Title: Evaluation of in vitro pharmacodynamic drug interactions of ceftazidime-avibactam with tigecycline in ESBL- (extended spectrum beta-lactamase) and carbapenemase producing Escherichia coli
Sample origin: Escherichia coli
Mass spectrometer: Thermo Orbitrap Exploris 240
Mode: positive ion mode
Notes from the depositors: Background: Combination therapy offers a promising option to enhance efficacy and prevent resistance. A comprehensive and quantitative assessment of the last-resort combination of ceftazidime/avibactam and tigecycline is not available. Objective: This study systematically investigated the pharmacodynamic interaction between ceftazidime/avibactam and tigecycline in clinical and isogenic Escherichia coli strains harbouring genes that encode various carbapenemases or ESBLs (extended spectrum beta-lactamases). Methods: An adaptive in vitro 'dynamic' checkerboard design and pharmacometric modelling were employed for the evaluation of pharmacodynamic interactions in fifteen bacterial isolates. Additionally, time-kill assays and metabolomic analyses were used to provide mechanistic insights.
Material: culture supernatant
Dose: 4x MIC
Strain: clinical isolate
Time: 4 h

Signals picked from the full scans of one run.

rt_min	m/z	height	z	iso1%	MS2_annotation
5.13	116.070	1.6e7	-	-
5.13	122.081	1.0e7	-	-
5.13	118.086	2.4e6	-	-
5.13	150.058	2.1e6	-	-	Methionine, C5H11NO2S [M+H]+
5.19	86.096	3.4e6	-	-	C5H12N+
5.21	90.055	1.6e6	-	-	C3H8NO2+
5.24	166.086	4.0e6	-	-	C9H12NO2+
5.24	120.065	1.8e6	-	-
5.25	132.065	1.7e6	-	-
5.27	276.170	1.6e6	1	16	C15H22N3O2+
5.30	116.070	1.6e7	-	-
5.33	166.086	3.8e6	-	-	C9H12NO2+
5.33	118.086	2.4e6	-	-
5.33	72.081	1.8e6	-	-
5.37	118.086	2.4e6	-	-
5.40	150.058	2.1e6	-	-	Methionine, C5H11NO2S [M+H]+
5.42	86.096	6.7e6	-	-	C5H12N+
5.44	217.155	1.8e6	1	10
5.47	228.170	2.6e6	1	11	C11H22N3O2+
5.47	120.065	1.8e6	-	-
5.48	132.102	1.8e7	1	0
5.48	116.070	1.7e7	-	-
5.48	122.081	1.1e7	-	-
5.48	166.086	4.0e6	-	-	C9H12NO2+
5.48	150.058	2.1e6	-	-	Methionine, C5H11NO2S [M+H]+
5.48	72.081	1.9e6	-	-
5.50	118.086	2.5e6	-	-
5.50	301.129	1.7e6	1	16	C15H17N4O3+
5.50	90.055	1.7e6	-	-	C3H8NO2+
5.53	86.096	8.7e6	1	5	C5H12N+
5.53	132.065	1.7e6	-	-
5.54	120.065	1.8e6	-	-
5.57	116.070	1.6e7	-	-
5.59	72.081	1.8e6	-	-
5.60	226.155	5.9e6	1	10
5.62	122.081	1.0e7	-	-
5.71	254.161	3.9e6	1	12
5.73	118.086	4.4e6	-	-
5.74	116.070	1.6e7	1	0
5.76	118.086	6.5e6	-	-
